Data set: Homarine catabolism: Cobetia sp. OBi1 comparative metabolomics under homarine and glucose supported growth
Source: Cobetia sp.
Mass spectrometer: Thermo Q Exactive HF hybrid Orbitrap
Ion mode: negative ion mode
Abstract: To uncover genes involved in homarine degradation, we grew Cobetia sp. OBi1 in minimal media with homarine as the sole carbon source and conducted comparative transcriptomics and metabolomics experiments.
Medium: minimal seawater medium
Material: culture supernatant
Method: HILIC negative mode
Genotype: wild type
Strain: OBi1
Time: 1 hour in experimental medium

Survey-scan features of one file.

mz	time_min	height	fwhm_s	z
72.008	0.09	4.4e5	39	-
124.040	0.09	3.4e5	4	-
121.029	0.09	3.1e5	10	-
101.023	0.09	2.8e5	6	-
122.024	0.09	2.7e5	7	-
224.039	0.09	1.2e5	11	-
113.023	0.09	9.9e4	15	-
112.985	0.09	7.9e4	8	-
99.019	0.10	4.2e5	3	-
137.035	0.10	4.1e5	3	-
149.046	0.10	4.1e5	3	-
119.024	0.10	3.8e5	3	-
189.078	0.10	3.8e5	3	-
162.067	0.10	3.7e5	3	-
113.035	0.10	3.7e5	3	-
147.067	0.10	3.5e5	3	-
177.078	0.10	3.4e5	3	-
63.991	0.10	3.4e5	7	-
67.029	0.10	3.4e5	3	-
160.051	0.10	3.3e5	3	-
187.062	0.10	3.3e5	3	-
186.078	0.10	3.2e5	4	-
114.019	0.10	3.2e5	7	-
133.040	0.10	3.2e5	3	-
138.066	0.10	3.1e5	3	-
123.019	0.10	3.0e5	4	-
116.025	0.10	2.9e5	3	-
202.073	0.10	2.9e5	3	-
71.013	0.10	2.9e5	14	-
84.019	0.10	2.6e5	3	-
173.046	0.10	2.5e5	3	-
198.079	0.10	2.4e5	4	-
112.998	0.10	2.3e5	6	-
172.062	0.10	2.3e5	3	-
100.003	0.10	2.3e5	4	-
144.056	0.10	2.3e5	4	-
100.039	0.10	2.3e5	24	-
88.003	0.10	2.2e5	8	-
89.013	0.10	2.0e5	3	-
96.056	0.10	2.0e5	4	-
109.999	0.10	1.9e5	5	-
127.050	0.10	1.8e5	3	-
134.072	0.10	1.8e5	3	-
62.984	0.10	1.8e5	6	-
115.039	0.10	1.6e5	11	-
126.019	0.10	1.4e5	4	-
108.056	0.10	1.4e5	4	-
173.083	0.10	1.4e5	4	-
84.044	0.10	1.4e5	3	-
172.007	0.10	1.4e5	6	-
101.035	0.10	1.3e5	6	-
128.034	0.10	1.3e5	4	-
99.925	0.10	1.2e5	4	-
198.023	0.10	1.0e5	11	-
116.034	0.10	1.0e5	5	-
183.067	0.10	9.6e4	4	-
102.019	0.10	9.2e4	4	-
229.073	0.10	7.7e4	4	-
119.061	0.10	7.7e4	4	-
115.003	0.12	4.0e5	12	-
61.001	0.12	2.8e5	22	-
129.055	0.12	9.9e4	14	-
164.083	0.12	7.8e4	5	-
91.021	0.14	1.9e5	69	-
137.024	0.14	1.2e5	7	-
215.010	0.15	2.1e5	63	-
322.070	0.15	1.4e5	8	-
61.017	0.15	5.8e4	10	-
98.955	0.15	5.1e4	7	-
117.018	0.17	2.9e5	18	-
139.937	0.17	1.6e5	10	-
250.145	0.17	1.2e5	24	-
149.060	0.18	6.8e4	31	-
299.092	0.20	5.2e4	5	-
111.937	0.23	8.4e4	85	-
168.050	0.23	7.3e4	11	-
135.035	0.29	7.9e4	13	-
283.630	0.29	7.5e4	79	-
355.188	0.29	5.4e4	11	-
212.873	0.31	1.4e5	17	-
212.132	0.31	1.2e5	7	-
117.091	0.31	9.4e4	50	-
350.861	0.31	9.2e4	18	-
227.723	0.31	9.0e4	9	-
166.050	0.31	7.9e4	17	-
273.884	0.31	6.7e4	13	-
281.249	0.31	6.0e4	18	-
164.035	0.31	5.8e4	25	-
115.003	0.32	2.4e5	21	-
326.189	0.32	1.3e5	30	-
299.066	0.32	7.0e4	12	-
93.017	0.32	6.8e4	24	-
249.977	0.34	2.9e5	87	-
115.076	0.34	2.3e5	89	-
129.091	0.34	1.2e5	53	-
258.922	0.34	9.0e4	40	-
235.122	0.36	2.7e5	86	-
118.926	0.36	7.1e4	19	-
238.128	0.36	6.1e4	14	-
158.016	0.36	5.2e4	9	-
136.948	0.37	8.6e4	26	-
238.089	0.37	6.5e4	20	-
186.078	0.39	1.9e5	9	-
149.046	0.39	1.3e5	7	-
134.072	0.39	1.3e5	19	-
198.078	0.39	9.2e4	8	-
125.035	0.39	8.9e4	53	-
160.062	0.39	6.1e4	8	-
92.024	0.40	3.4e5	11	-
145.051	0.43	4.0e5	7	-
93.008	0.43	1.2e5	11	-
168.050	0.43	9.6e4	16	-
292.193	0.43	9.4e4	7	-
146.035	0.43	5.3e4	7	-
122.035	0.45	1.5e5	13	-
169.098	0.45	1.1e5	82	-
99.008	0.45	7.7e4	16	-
61.036	0.45	7.5e4	12	-
127.050	0.45	7.3e4	6	-
61.004	0.45	6.9e4	7	-
277.145	0.45	5.2e4	7	-
474.287	0.48	7.1e4	6	-
200.083	0.48	6.4e4	15	-
65.997	0.50	1.7e5	20	-
115.014	0.50	6.5e4	6	-
272.884	0.51	2.3e5	56	-
227.202	0.51	1.9e5	85	-
189.078	0.51	9.4e4	18	-
299.067	0.51	6.2e4	10	-
195.906	0.53	1.6e5	16	-
337.332	0.53	9.4e4	82	-
224.038	0.53	5.6e4	8	-
123.456	0.54	6.3e4	42	-
68.013	0.56	4.0e5	14	-
121.051	0.56	3.9e5	6	-
120.056	0.56	3.9e5	8	-
81.045	0.56	3.6e5	13	-
123.056	0.56	3.5e5	16	-
163.062	0.56	3.4e5	4	-
136.051	0.56	3.3e5	10	-
150.067	0.56	3.3e5	7	-
111.055	0.56	3.1e5	7	-
82.029	0.56	3.1e5	22	-
133.051	0.56	2.9e5	7	-
147.067	0.56	2.6e5	6	-
171.067	0.56	2.4e5	7	-
159.067	0.56	2.3e5	7	-
177.078	0.56	2.3e5	4	-
124.051	0.56	2.3e5	6	-
96.056	0.56	2.2e5	5	-
138.067	0.56	2.2e5	4	-
122.035	0.56	2.2e5	7	-
93.008	0.56	1.5e5	3	-
198.078	0.56	1.4e5	4	-
108.056	0.56	1.3e5	21	-
172.062	0.56	1.3e5	5	-
162.078	0.56	1.1e5	8	-
121.040	0.56	1.1e5	6	-
116.025	0.56	9.1e4	16	-
188.093	0.56	8.4e4	23	-
227.705	0.57	8.3e4	8	-
322.070	0.59	8.4e4	32	-
448.181	0.59	8.3e4	75	-
239.096	0.59	8.3e4	36	-
129.030	0.60	7.2e4	12	-
138.941	0.60	5.5e4	18	-
167.057	0.62	1.0e5	40	-
99.925	0.62	7.4e4	13	-
281.249	0.62	7.1e4	8	-
114.935	0.62	7.1e4	62	-
257.240	0.62	5.3e4	11	-
135.035	0.63	6.5e4	7	-
87.019	0.67	8.3e4	31	-
84.008	0.68	2.0e5	72	-
64.000	0.68	1.3e5	79	-
273.884	0.68	7.1e4	7	-
87.044	0.70	3.1e5	63	-
250.145	0.70	9.8e4	34	-
336.899	0.70	6.0e4	10	-
92.024	0.71	4.2e5	6	-
111.055	0.71	2.8e5	7	-
110.035	0.71	2.8e5	7	-
99.019	0.71	1.8e5	17	-
173.083	0.71	1.3e5	26	-
172.062	0.71	8.2e4	13	-
107.037	0.71	5.8e4	13	-
208.934	0.73	6.9e4	19	-
227.696	0.73	6.7e4	9	-
350.861	0.73	5.2e4	10	-
82.029	0.76	3.4e5	6	-
212.132	0.76	7.3e4	9	-
224.038	0.76	6.3e4	9	-
152.046	0.76	5.0e4	6	-
340.204	0.77	8.3e4	77	-
269.249	0.77	5.7e4	15	-
63.991	0.77	5.0e4	7	-
118.926	0.79	6.0e4	16	-
149.060	0.79	5.0e4	12	-
105.045	0.82	3.1e5	16	-
130.040	0.82	2.8e5	9	-
